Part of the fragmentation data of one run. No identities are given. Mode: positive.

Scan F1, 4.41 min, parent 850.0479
298.9691(7)
378.4291(7)
455.3753(7)
543.9546(12)
544.5601(9)
675.9837(8)
808.0015(100)
809.0007(14)
810.0286(8)
850.0452(25)

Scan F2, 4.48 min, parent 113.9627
85.0650(4)
90.9465(6)
104.0112(7)
113.9649(100)

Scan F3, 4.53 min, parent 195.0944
106.9847(64)
135.0399(97)
136.0745(88)
136.9335(57)
140.9962(52)
163.0833(100)
170.9709(76)

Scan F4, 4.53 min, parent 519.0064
224.9408(14)
225.0513(21)
247.0535(19)
279.0250(16)
286.9637(14)
303.8874(17)
414.2607(13)
453.8524(15)
498.9878(18)
507.5041(100)

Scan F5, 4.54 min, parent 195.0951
82.9447(19)
93.0714(19)
97.0266(30)
103.9478(19)
121.1023(21)
132.9705(22)
135.0439(35)
152.9280(29)
191.9977(20)
195.0911(100)

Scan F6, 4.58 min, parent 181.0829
123.0777(28)
131.9774(16)
133.0736(15)
137.0981(14)
139.9621(15)
141.9577(45)
157.0881(13)
159.9714(100)
165.0100(17)
181.0864(21)

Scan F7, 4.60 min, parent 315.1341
166.9499(15)
190.0393(17)
195.0627(18)
200.9686(20)
216.7587(20)
224.1085(18)
227.1152(16)
255.1146(18)
269.1249(15)
315.1375(100)

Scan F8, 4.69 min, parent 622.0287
125.9920(5)
168.9761(4)
245.9464(3)
254.9885(4)
285.8701(4)
331.9586(7)
415.9775(4)
475.9951(5)
540.0117(10)
622.0287(100)

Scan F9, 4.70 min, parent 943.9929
129.1017(10)
238.8542(6)
253.0634(5)
255.1008(6)
257.1737(6)
404.8740(5)
487.2403(7)
843.9229(6)
909.1675(13)
943.9916(100)

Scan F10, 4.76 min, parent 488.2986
112.0749(25)
201.0709(15)
249.1553(14)
275.1275(14)
281.9988(18)
306.8618(14)
346.8874(13)
425.9975(15)
470.2939(13)
488.3035(100)

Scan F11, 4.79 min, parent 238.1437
107.0464(7)
136.1131(9)
148.0767(12)
162.0894(7)
167.0414(7)
178.1219(100)
179.1249(14)
180.1351(9)
197.0507(7)
238.1462(91)

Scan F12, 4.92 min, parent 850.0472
248.8988(9)
317.9340(9)
319.9298(10)
380.8600(9)
651.7065(9)
674.7318(9)
808.0059(100)
809.0087(24)
840.7452(12)
850.0562(28)

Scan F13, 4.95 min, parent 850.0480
80.9498(10)
129.1027(9)
212.9115(9)
411.9505(9)
442.7202(11)
808.0018(100)
808.9951(24)
838.5778(14)
844.1470(12)
850.0379(44)

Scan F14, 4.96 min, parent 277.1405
142.0240(7)
160.9885(10)
206.8573(15)
217.0934(7)
229.9992(6)
231.9378(7)
255.9407(8)
257.9422(14)
275.1597(9)
277.1436(100)

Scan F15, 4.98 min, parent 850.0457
245.9328(25)
250.1309(11)
265.0241(8)
319.9360(10)
487.0795(9)
604.4156(8)
808.0010(100)
808.9985(15)
841.0317(13)
850.0577(22)

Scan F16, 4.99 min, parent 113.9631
79.0167(13)
88.0222(11)
95.9417(14)
113.9622(100)

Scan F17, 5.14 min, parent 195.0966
80.9446(27)
83.0491(30)
95.0839(28)
113.9635(38)
135.0428(100)
159.0581(44)
173.0049(34)
176.0235(26)
178.0508(27)
181.0996(30)

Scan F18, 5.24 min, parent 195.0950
83.0721(83)
113.9601(100)
135.0409(97)
138.0645(93)
149.0475(63)
170.9451(65)
171.0706(58)
172.9687(57)
176.9721(63)
190.9572(70)

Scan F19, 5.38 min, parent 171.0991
99.0001(13)
111.0553(18)
129.9348(14)
131.9262(28)
149.9424(24)
150.0139(20)
151.9527(14)
157.0658(18)
162.9873(16)
171.1010(100)

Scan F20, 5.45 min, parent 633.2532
211.1229(13)
230.0803(10)
239.1177(11)
248.7961(9)
268.1210(13)
282.1341(12)
299.1391(36)
309.1241(9)
427.1469(13)
633.2537(100)

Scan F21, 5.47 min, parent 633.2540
255.1099(15)
294.0973(11)
299.1424(23)
354.9805(13)
381.1098(10)
400.2748(13)
413.9483(13)
456.8372(11)
548.1522(10)
633.2614(100)

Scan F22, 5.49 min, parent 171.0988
113.0608(10)
113.9618(12)
118.9978(19)
125.0938(10)
134.0564(13)
143.9920(11)
146.9973(11)
150.0044(14)
151.9983(12)
171.0990(100)

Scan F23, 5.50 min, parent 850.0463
85.0815(7)
86.0959(8)
154.9981(8)
248.9147(10)
254.9105(7)
329.9706(7)
675.9747(11)
756.4229(11)
808.0044(100)
850.0355(15)

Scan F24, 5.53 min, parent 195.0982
83.0112(28)
121.0752(28)
129.0655(22)
131.0832(36)
135.0417(34)
137.0563(24)
139.1133(28)
142.9990(23)
172.9489(26)
195.0994(100)

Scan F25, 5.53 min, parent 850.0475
123.0787(13)
209.0936(13)
494.2768(23)
598.1288(13)
655.3209(13)
675.9686(17)
799.2968(14)
807.9927(100)
809.0056(22)
846.9788(13)

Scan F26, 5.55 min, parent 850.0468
84.0782(17)
159.0991(14)
227.9228(22)
253.1297(15)
444.8018(13)
668.3632(18)
675.9759(33)
808.0030(100)
809.0066(18)
850.0464(26)

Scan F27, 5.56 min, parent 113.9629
86.0335(10)
90.9471(21)
96.0408(12)
97.0565(6)
101.9421(12)
113.9622(100)

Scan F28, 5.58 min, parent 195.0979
107.0483(62)
109.0611(44)
135.0691(45)
135.9633(31)
138.0665(60)
152.0235(38)
154.1224(49)
175.9212(32)
179.0900(36)
195.0975(100)

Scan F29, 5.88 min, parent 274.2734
85.9436(7)
88.0722(7)
121.0627(10)
143.0000(7)
143.0876(7)
159.0361(8)
195.9435(8)
217.0792(7)
256.2645(11)
274.2758(100)

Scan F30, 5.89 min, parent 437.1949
189.0217(14)
309.0923(20)
313.2067(13)
313.8482(14)
320.9831(17)
340.0472(17)
373.8943(18)
383.2609(13)
435.1759(13)
437.1956(100)

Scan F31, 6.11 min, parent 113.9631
90.9476(15)
113.9631(100)

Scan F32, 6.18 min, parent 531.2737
119.0847(100)
120.0887(11)
133.0640(14)
135.0802(4)
263.1284(9)
397.2009(5)
531.2759(10)

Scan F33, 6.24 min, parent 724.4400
80.9495(10)
209.0781(12)
409.2581(11)
412.8085(9)
437.1954(100)
438.1977(20)
439.1982(11)
515.5603(10)
549.0189(9)
668.6201(14)

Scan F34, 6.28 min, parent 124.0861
79.0511(16)
98.9348(4)
113.9606(10)
124.0856(100)

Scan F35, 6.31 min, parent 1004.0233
84.0790(23)
129.1017(14)
136.0716(14)
230.1091(16)
242.0836(15)
437.1918(19)
918.5842(21)
943.9923(100)
944.9967(26)
959.6276(17)

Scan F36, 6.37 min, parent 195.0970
92.9011(57)
109.0606(62)
113.9648(72)
117.0013(55)
135.0416(100)
136.0496(57)
149.0454(67)
154.9639(53)
177.0304(55)
179.0022(62)

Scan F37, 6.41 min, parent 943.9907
86.0937(15)
120.0772(14)
129.0979(18)
159.0912(19)
172.0718(16)
194.0392(16)
422.1698(16)
529.9496(20)
883.0031(25)
943.9838(100)

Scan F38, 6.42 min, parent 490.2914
104.1068(37)
136.9191(15)
169.0885(15)
284.0020(13)
285.2462(36)
431.2147(56)
432.2213(15)
437.2229(15)
487.7828(15)
490.2950(100)

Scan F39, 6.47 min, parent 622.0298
225.9310(11)
227.9291(7)
229.9211(4)
247.9311(4)
269.9308(7)
289.9465(6)
350.9502(4)
477.9910(4)
539.9999(7)
622.0318(100)

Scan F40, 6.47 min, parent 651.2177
166.0599(12)
230.9661(15)
331.0217(12)
337.1034(100)
338.1082(52)
389.2880(10)
407.7465(10)
423.0676(13)
437.2065(14)
638.1827(11)

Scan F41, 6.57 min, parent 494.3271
104.1044(16)
124.9987(14)
154.9994(12)
184.0726(100)
227.1147(16)
244.2097(14)
390.1260(12)
405.1611(14)
469.5505(17)
494.3235(40)

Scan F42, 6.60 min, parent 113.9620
84.9596(4)
90.9492(13)
95.0835(8)
113.9628(100)

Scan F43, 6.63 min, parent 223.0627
109.1003(68)
142.9724(83)
179.0218(47)
184.9721(72)
192.0000(51)
208.0344(42)
209.0121(49)
216.9714(64)
220.0465(66)
223.0625(100)

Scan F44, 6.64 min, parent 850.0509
153.1875(10)
226.9126(13)
276.1773(10)
369.2380(11)
422.2583(10)
804.0313(15)
807.9994(100)
824.9664(10)
826.6409(15)
848.1731(15)

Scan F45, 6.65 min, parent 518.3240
86.0951(21)
104.1034(19)
184.0729(92)
200.0123(13)
250.1133(13)
474.0542(13)
498.4913(34)
507.5059(16)
516.3006(18)
518.3276(100)

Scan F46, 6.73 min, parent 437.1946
123.1218(75)
133.0685(76)
143.0114(59)
195.0822(81)
261.1473(60)
280.9233(79)
324.1606(70)
336.9373(63)
372.9366(65)
396.1954(100)

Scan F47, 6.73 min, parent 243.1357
143.9976(6)
185.9837(13)
197.0062(13)
220.9133(10)
225.1508(12)
228.9886(5)
243.1353(100)

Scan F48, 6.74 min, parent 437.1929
133.0617(13)
193.0977(17)
295.2010(19)
305.1859(15)
359.9267(19)
377.1842(17)
416.2578(18)
435.1735(36)
435.2622(30)
437.1985(100)

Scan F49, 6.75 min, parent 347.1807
131.0003(10)
154.9693(7)
205.9388(7)
221.0871(11)
264.7515(8)
273.1108(9)
305.0555(10)
330.1209(8)
340.0008(10)
347.1817(100)

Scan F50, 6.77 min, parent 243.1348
84.9586(10)
113.9677(8)
115.9632(15)
139.1124(17)
141.9551(11)
178.9841(10)
201.9872(13)
202.0235(11)
240.9961(13)
243.1337(100)

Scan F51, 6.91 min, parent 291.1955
124.9995(8)
146.0708(9)
202.0972(7)
233.1568(15)
234.1567(14)
235.1387(11)
240.0948(13)
249.1871(89)
251.1950(9)
291.1978(100)

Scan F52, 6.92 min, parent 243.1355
112.9742(10)
133.9995(14)
136.9272(9)
159.9666(9)
169.0196(14)
183.1681(9)
195.9720(10)
220.8135(9)
227.2274(12)
243.1341(100)

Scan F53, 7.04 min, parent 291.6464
86.0941(30)
104.1057(77)
125.0018(29)
136.9287(31)
162.9485(47)
184.0728(100)
191.0737(27)
192.9611(32)
197.0632(22)
237.2701(20)

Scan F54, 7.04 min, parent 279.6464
104.1047(43)
109.1082(29)
112.9891(29)
118.9179(32)
166.0606(32)
184.0722(100)
226.1078(30)
236.9976(32)
239.9661(33)
250.1085(49)

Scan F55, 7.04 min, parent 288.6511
157.0991(11)
182.0345(12)
184.0724(100)
192.9672(11)
201.8631(17)
228.2077(12)
228.9755(15)
249.0253(11)
274.1347(12)
282.1204(13)

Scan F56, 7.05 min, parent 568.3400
104.1064(63)
105.1110(6)
124.9988(23)
184.0730(100)
185.0777(4)
507.2466(17)
508.2420(6)
550.3301(9)
566.3263(26)
568.3448(93)

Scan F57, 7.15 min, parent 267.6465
80.9482(20)
113.0608(20)
118.9229(20)
136.9298(26)
181.0259(27)
184.0691(24)
230.9741(16)
240.0999(100)
241.1022(44)
258.9252(26)

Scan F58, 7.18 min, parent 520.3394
86.0962(23)
104.1076(22)
125.0004(22)
146.9849(38)
184.0727(100)
185.0778(16)
498.4966(26)
507.5041(15)
518.3242(72)
520.3449(95)

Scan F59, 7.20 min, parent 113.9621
90.9442(14)
113.9633(100)

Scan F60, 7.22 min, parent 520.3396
86.0856(12)
104.1053(37)
113.0588(12)
184.0736(100)
313.2731(19)
459.2406(11)
496.5352(19)
507.4967(17)
518.3203(35)
520.3423(82)

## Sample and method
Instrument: maXis 4G
Sample: run type: blank
Title: Nobel twin study blood plasma
Keywords: blood, serum, twins, NAFLD, Cirrhosis
